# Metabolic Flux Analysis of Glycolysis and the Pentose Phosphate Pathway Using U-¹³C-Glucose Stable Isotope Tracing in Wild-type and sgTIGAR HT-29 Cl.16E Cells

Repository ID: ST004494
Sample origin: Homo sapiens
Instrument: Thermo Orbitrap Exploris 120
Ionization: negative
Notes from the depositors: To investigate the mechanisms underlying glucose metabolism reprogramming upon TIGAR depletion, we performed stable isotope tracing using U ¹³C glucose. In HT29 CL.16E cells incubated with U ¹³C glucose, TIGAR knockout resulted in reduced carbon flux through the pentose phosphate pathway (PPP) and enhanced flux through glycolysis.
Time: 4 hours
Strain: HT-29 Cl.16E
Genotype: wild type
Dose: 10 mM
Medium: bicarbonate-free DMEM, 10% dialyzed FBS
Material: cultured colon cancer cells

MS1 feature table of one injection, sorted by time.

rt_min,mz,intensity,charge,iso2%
6.25,786.4726,5.7e5,1,-
6.25,711.0222,4.4e5,1,-
6.25,625.9348,4.0e5,1,-
6.25,797.9616,4.0e5,2,-
6.25,607.9243,2.8e5,1,-
6.25,716.0396,2.6e5,1,-
6.25,796.9535,1.9e5,-,-
6.25,727.2115,1.8e5,-,-
6.26,96.9601,1.4e6,-,-
6.26,115.0037,1.4e6,-,-
6.26,508.9985,1.1e6,-,-
6.26,783.9645,7.8e5,-,-
6.26,794.9521,7.4e5,2,-
6.26,236.0234,6.2e5,1,21
6.26,806.4436,4.9e5,1,-
6.26,545.9684,3.9e5,1,-
6.26,278.8717,3.5e5,-,-
6.26,538.9481,3.3e5,2,-
6.26,346.0557,2.5e5,-,-
6.26,265.1479,2.5e5,-,-
6.26,433.0454,2.2e5,-,-
6.26,1034.9525,2.2e5,-,-
6.26,92.0345,1.7e5,-,-
6.26,550.9851,1.7e5,-,-
6.26,202.0788,1.6e6,-,-
6.26,203.0866,9.8e5,-,-
6.26,466.0020,6.1e5,1,14
6.26,781.9572,4.1e5,1,-
6.26,471.0187,3.4e5,1,-
6.26,265.4820,2.8e5,-,-
6.26,508.0117,2.7e5,1,-
6.26,689.0544,2.1e5,-,-
6.26,135.0442,2.1e5,-,-
6.26,608.9734,2.0e5,1,-
6.26,157.0357,1.8e5,-,-
6.26,264.4740,1.5e6,2,-
6.26,510.0019,1.3e6,-,-
6.26,203.0231,1.2e6,1,-
6.26,202.0263,9.7e5,1,9
6.26,266.9824,8.7e5,2,-
6.26,614.9777,7.7e5,1,-
6.26,591.9930,6.7e5,-,-
6.26,533.4753,5.9e5,1,-
6.26,565.9554,4.0e5,-,-
6.26,541.9579,3.3e5,2,-
6.26,345.0088,3.2e5,-,-
6.26,805.9438,2.8e5,-,-
6.26,235.9737,2.7e5,-,-
6.26,120.0316,2.7e5,-,-
6.26,669.9697,2.7e5,-,-
6.26,630.9515,2.2e5,-,-
6.26,260.8607,2.2e5,-,-
6.26,803.4376,2.1e5,2,-
6.26,570.9722,2.1e5,-,-
6.26,396.9166,1.9e5,-,-
6.26,304.4705,1.9e5,-,-
6.26,544.4671,1.8e5,-,-
6.27,528.4582,1.1e6,1,-
6.27,521.9900,9.3e5,2,-
6.27,784.4654,8.2e5,2,-
6.27,432.0424,6.2e5,-,-
6.27,797.4601,4.5e5,-,-
6.27,554.9564,4.0e5,1,-
6.27,412.9113,3.8e5,-,-
6.27,808.4504,2.3e5,1,44
6.27,88.0404,2.2e5,-,-
6.27,611.9580,1.9e5,-,-
6.27,534.9810,1.8e5,-,-
6.27,786.9739,5.4e5,1,26
6.27,781.4562,4.7e5,1,-
6.27,590.9886,3.9e5,-,-
6.27,296.8822,3.1e5,-,-
6.27,1039.9696,2.9e5,1,-
6.27,203.0822,2.5e5,-,-
6.27,798.9616,2.4e5,2,-
6.27,158.9391,1.9e5,-,-
6.27,280.9493,1.9e5,-,-
6.27,612.9407,1.7e5,-,-
6.28,217.0030,1.6e6,1,-
6.28,196.0365,8.6e5,-,-
6.28,549.9398,7.9e5,-,-
6.28,194.0297,5.1e5,-,-
6.28,541.4563,4.6e5,1,-
6.28,562.9059,3.2e5,-,-
6.28,603.9566,2.5e5,-,-
6.28,552.4476,2.1e5,-,-
6.28,507.9937,1.5e6,-,-
6.28,792.4436,3.0e5,2,-
6.28,806.9424,3.0e5,1,-
6.28,595.9957,2.9e5,-,-
6.28,408.0115,1.9e5,-,-
6.29,691.9645,2.1e5,-,-
6.29,631.9416,1.9e5,-,-
6.30,195.0331,1.1e6,-,-
6.30,173.0092,3.9e5,-,-
6.30,175.0158,2.3e5,-,-
6.30,816.9364,1.8e5,2,-
6.30,112.0517,7.3e5,-,-
6.30,196.0365,9.1e5,-,-
6.30,113.0155,8.6e5,-,-
6.31,527.9703,1.7e6,1,-
6.31,532.9872,9.7e5,1,-
6.31,197.0398,5.5e5,-,-
6.31,114.0188,4.5e5,-,-
6.31,192.0231,5.7e5,-,-
6.32,196.8949,3.4e5,-,-
6.32,116.0256,2.9e5,-,-
6.32,88.0404,2.0e5,-,-
6.33,229.0466,1.6e6,1,14
6.33,425.0807,1.1e6,1,28
6.33,254.9912,1.1e6,1,-
6.33,196.0365,9.2e5,-,-
6.33,247.0572,7.3e5,1,11
6.33,261.0113,5.5e5,-,-
6.33,87.0087,3.3e5,-,-
6.33,112.0122,8.9e5,-,-
6.33,342.0797,2.7e5,1,-
6.33,113.0357,2.5e5,-,-
6.33,129.0194,1.9e5,-,-
6.33,85.0295,1.8e5,-,-
6.33,388.0401,1.8e5,-,-
6.33,238.9947,1.8e5,-,-
6.34,113.0155,7.6e5,-,-
6.34,386.0334,5.7e5,1,13
6.34,115.0222,3.9e5,-,-
6.35,554.9691,3.1e5,1,-
6.35,196.0365,7.7e5,-,-
6.35,549.9524,5.5e5,1,-
6.35,175.0158,2.1e5,-,-
6.35,187.9957,2.9e5,-,-
6.35,631.9564,1.8e5,1,-
6.36,197.0398,4.0e5,-,-
6.36,294.9934,2.9e5,-,-
6.36,297.0002,2.1e5,-,-
6.37,303.0834,1.0e6,1,12
6.37,96.9696,6.4e5,-,-
6.37,236.9880,4.2e5,-,-
6.38,317.0991,4.9e5,-,-
6.38,88.9880,3.4e5,-,-
6.39,146.9660,2.8e5,-,-
6.39,88.0404,1.8e5,-,-
6.40,261.0728,1.6e6,1,12
6.40,354.0613,1.4e6,1,25
6.40,112.0517,6.5e5,-,-
6.40,275.0885,3.7e5,1,22
6.40,376.0432,2.1e5,-,-
6.41,135.0210,1.2e6,-,-
6.41,115.0037,1.1e6,-,-
6.41,194.9058,1.7e6,-,-
6.41,134.8947,4.1e5,-,-
6.41,195.9058,2.9e5,1,-
6.41,272.8832,2.6e5,-,-
6.42,88.0404,1.7e5,-,-
6.42,271.0572,4.9e5,1,-
6.42,652.1715,2.0e5,1,-
6.43,143.9915,2.2e5,-,-
6.43,610.0900,4.0e5,1,6
6.44,141.0170,1.7e6,-,-
6.44,402.0109,7.0e5,1,3
6.44,615.1068,4.1e5,1,17
6.44,407.0277,2.0e5,1,27
6.44,116.9286,7.1e5,-,-
6.45,78.9590,4.9e5,-,-
6.46,143.9915,3.0e5,-,-
6.48,752.1019,2.1e5,1,11
6.48,769.0670,1.9e5,-,-
6.49,115.0037,8.0e5,-,-
6.49,747.0852,6.9e5,1,8
6.49,764.0503,6.2e5,1,9
6.49,620.0202,9.4e5,1,6
6.49,134.8947,3.3e5,-,-
6.49,625.0370,2.6e5,-,-
6.49,141.0170,1.7e6,-,-
6.49,191.0197,1.6e6,-,-
6.49,196.0365,4.6e5,-,-
6.50,305.0231,1.9e5,1,-
6.51,197.0398,1.7e5,-,-
6.51,146.9660,1.0e6,-,-
6.52,134.8947,3.9e5,-,-
6.52,282.9577,1.8e5,-,-
6.52,154.9474,1.7e5,-,-
6.53,143.9915,3.0e5,-,-
6.53,111.0088,1.7e6,-,-
6.53,113.0155,1.2e6,-,-
6.53,116.0255,2.7e5,-,-
6.54,114.0188,1.3e6,-,-
6.54,112.0517,6.3e5,-,-
6.54,129.0193,2.2e5,-,-
6.54,175.0158,7.5e5,-,-
6.54,78.9591,5.9e5,-,-
6.55,177.0225,4.5e5,-,-
6.55,612.1202,2.1e5,1,-
6.56,131.0260,3.0e5,-,-
6.56,548.9072,1.7e5,-,-
6.57,297.0002,1.7e6,1,-
6.57,526.9252,5.0e5,1,-
6.57,531.9420,4.9e5,1,29
6.57,337.0405,3.8e5,-,-
6.57,372.9707,1.9e5,-,-
6.57,294.9934,1.4e6,1,-
6.57,87.0087,1.0e6,-,-
6.57,299.0069,6.2e5,-,-
6.57,339.0470,4.3e5,1,-
6.57,300.0103,4.3e5,1,-
6.57,296.0038,4.2e5,-,-
6.57,293.9971,3.7e5,-,-
6.57,374.9774,2.8e5,-,-
6.57,531.9294,2.4e5,1,-
6.57,493.9459,1.9e5,2,-
6.58,504.9433,1.4e6,1,6
6.58,509.9599,1.3e6,1,6
6.58,117.0194,8.5e5,-,-
6.58,73.0295,4.7e5,-,-
6.58,586.9338,2.7e5,1,-
6.58,132.0294,2.3e5,-,-
6.58,341.0538,2.1e5,-,-
6.58,507.4457,1.7e5,-,-
6.58,511.9664,4.0e5,1,-
6.58,591.9506,2.8e5,1,-
6.58,498.9625,1.9e5,2,-
6.58,254.4701,9.0e5,-,-
6.58,486.9748,4.7e5,-,-
6.58,572.9791,3.3e5,-,-
6.58,496.4543,3.2e5,2,-
6.58,526.9126,2.2e5,1,-
6.58,403.9983,2.1e5,-,-
6.58,509.9477,1.9e5,2,-
6.59,201.0255,1.5e6,1,18
6.59,251.9617,7.7e5,-,-
6.59,177.0225,5.8e5,-,-
6.59,89.0154,3.1e5,-,-
6.59,255.4733,2.8e5,-,-
6.59,411.0218,2.4e5,-,-
6.59,202.0263,2.2e5,-,-
6.59,504.9311,2.1e5,-,-
6.59,569.9686,1.7e6,1,-
6.59,397.9201,8.1e5,1,-
6.59,415.9306,3.7e5,-,-
6.59,133.0328,2.2e5,-,-
6.59,677.0903,2.0e5,-,-
6.59,804.0332,1.9e5,1,-
6.59,571.5369,1.8e5,-,-
6.60,78.9590,1.4e6,-,-
6.60,173.0092,1.3e6,-,-
6.60,571.9766,5.6e5,-,-
6.60,410.9139,2.5e5,-,-
6.60,131.0261,4.9e5,-,-
6.60,610.1130,4.8e5,-,-
6.60,865.1166,2.1e5,-,-
6.61,87.0087,1.2e6,-,-
6.61,175.0248,6.2e5,-,-
6.61,392.9033,5.6e5,-,-
6.61,157.0142,4.7e5,-,-
6.61,130.9986,4.4e5,-,-
6.61,176.0192,3.7e5,-,-
6.61,556.1300,3.6e5,1,-
6.61,252.9604,2.2e5,-,-
6.61,558.1366,2.1e5,-,-
6.61,175.0159,1.6e6,-,-
6.61,78.9591,1.3e6,-,-
6.61,554.1232,6.5e5,1,-
6.61,410.0184,6.4e5,-,-
6.61,558.0376,6.2e5,2,-
6.61,561.5490,5.0e5,-,-
6.61,133.0053,2.8e5,-,-
6.61,639.1475,2.7e5,-,-
6.61,254.9715,2.6e5,-,-
6.61,255.9749,1.8e5,-,-
6.62,297.5684,3.4e5,-,-
6.62,179.0462,3.2e5,-,-
6.62,130.0421,2.6e5,-,-
6.62,867.6249,2.4e5,-,-
6.62,286.0503,2.0e5,-,-
6.62,340.0552,1.2e6,-,-
6.62,112.0517,7.9e5,-,-
6.62,129.0194,7.0e5,-,-
6.62,316.0596,6.5e5,-,-
6.62,560.5461,5.1e5,2,-
6.62,562.5521,4.0e5,2,-
6.62,342.0620,2.8e5,-,-
6.62,326.0430,2.5e5,-,-
6.62,651.1078,2.4e5,-,-
6.62,277.1056,2.2e5,-,-
6.62,152.7872,2.1e5,-,-
6.62,311.0933,1.9e5,-,-
6.63,116.0255,1.2e6,-,-
6.63,143.0462,1.2e6,-,-
6.63,296.0635,1.1e6,2,-
6.63,201.0710,8.2e5,1,22
6.63,88.0121,6.9e5,-,-
6.63,85.0295,5.7e5,-,-
6.63,559.0404,5.2e5,2,-
6.63,482.1021,4.4e5,-,-
6.63,130.0227,4.1e5,-,-
6.63,562.0504,3.5e5,-,-
6.63,309.5837,3.5e5,-,-
6.63,88.0396,2.5e5,-,-
6.63,95.0251,2.4e5,-,-
6.63,484.1084,2.2e5,-,-
6.63,174.0125,1.9e5,-,-
6.63,235.9737,1.9e5,-,-
6.63,307.0701,1.7e6,2,-
6.63,254.0782,1.6e6,1,-
6.63,297.0667,8.0e5,-,-
6.63,177.0226,5.1e5,-,-
6.63,298.0702,4.8e5,2,-
6.63,619.1584,3.3e5,-,-
6.63,210.0884,3.2e5,-,-
6.63,90.0188,3.2e5,-,-
6.63,309.0769,3.1e5,-,-
6.63,209.1547,2.8e5,-,-
6.63,867.1242,2.5e5,-,-
6.63,288.0660,2.5e5,-,-
6.63,158.9391,2.1e5,-,-
6.63,318.0664,1.7e5,-,-
6.63,128.0354,1.2e6,1,-
6.63,308.0834,1.0e6,1,18
6.63,276.1023,6.3e5,-,-
6.63,256.0850,5.1e5,-,-
6.63,306.5687,4.6e5,-,-
6.63,310.0900,3.5e5,-,-
6.63,137.0277,2.8e5,-,-
6.63,88.0404,2.5e5,-,-
6.63,341.0586,2.4e5,-,-
6.63,868.1270,2.4e5,2,-
6.63,293.1758,2.0e5,-,-
6.64,203.0866,1.3e6,-,-
6.64,86.0328,5.6e5,-,-
6.64,275.0990,4.7e5,-,-
6.64,317.0630,4.5e5,2,-
6.64,178.0259,3.7e5,-,-
6.64,74.0247,2.1e5,-,-
6.64,252.4626,2.0e5,-,-
6.64,179.0293,1.8e5,-,-
6.65,638.1442,5.2e5,-,-
6.66,116.0256,1.1e6,-,-
6.66,649.1011,3.7e5,-,-
6.66,281.0375,4.6e5,-,-
6.66,668.0650,4.5e5,-,-
6.66,670.0742,2.7e5,-,-
6.67,637.1410,9.3e5,-,-
6.67,333.0286,4.9e5,2,-
6.67,334.0319,2.9e5,2,-
6.67,363.9917,1.7e5,-,-
6.67,669.0587,4.9e5,-,-
6.67,339.0466,1.8e5,-,-
6.67,667.0645,1.3e6,-,-
6.67,361.9961,2.6e5,-,-
6.67,334.0264,2.4e5,-,-
6.67,70.3478,1.9e5,-,-
6.67,96.0091,1.8e5,-,-
6.68,175.0159,1.2e6,-,-
6.68,657.1161,6.6e5,1,-
6.68,669.0719,5.7e5,-,-
6.68,671.0806,3.4e5,1,32
6.68,655.1087,1.2e6,1,-
6.68,659.1231,2.7e5,1,31
6.69,677.0903,5.2e5,1,-
6.69,679.0980,3.3e5,1,32
6.70,442.0171,6.5e5,1,-
6.70,447.0339,6.2e5,1,16
6.71,133.0143,1.7e6,-,-
6.72,135.0210,6.8e5,-,-
6.72,189.0405,2.5e5,-,-
6.74,78.9590,5.3e5,-,-
6.75,146.9660,7.1e5,-,-
6.77,133.0143,1.7e6,-,-
6.77,135.0210,6.2e5,-,-
6.77,137.0277,1.7e5,-,-
6.77,474.0644,3.4e5,1,-
6.78,452.0825,1.4e6,1,3
6.78,114.0188,9.5e5,-,-
6.78,115.0222,7.8e5,-,-
6.78,129.0193,2.0e5,-,-
6.78,135.0210,6.0e5,-,-
6.78,173.0091,5.1e5,-,-
6.78,85.0295,2.6e5,-,-
6.78,177.0225,1.9e5,-,-
6.79,312.9497,3.2e5,-,-
6.79,88.0121,2.2e5,-,-
6.79,339.0470,1.7e5,-,-
6.80,114.0188,1.2e6,-,-
6.80,115.0222,1.0e6,-,-
6.80,290.9677,9.1e5,1,-
6.80,87.0087,5.1e5,-,-
6.80,295.9845,4.5e5,-,-
6.80,134.8947,4.4e5,-,-
6.80,88.9880,2.0e5,-,-
6.80,86.0328,1.9e5,-,-
6.80,130.0227,1.8e5,-,-
6.80,131.0261,1.8e5,-,-
6.80,116.0256,5.1e5,-,-
6.80,299.0069,2.8e5,-,-
6.80,203.0866,2.6e5,-,-
6.80,630.0141,2.5e5,-,-
6.81,584.0439,1.1e6,-,-
6.81,589.0605,8.6e5,-,-
6.81,634.0279,8.3e5,1,27
6.81,297.0002,7.7e5,1,-
6.81,294.9934,7.6e5,1,-
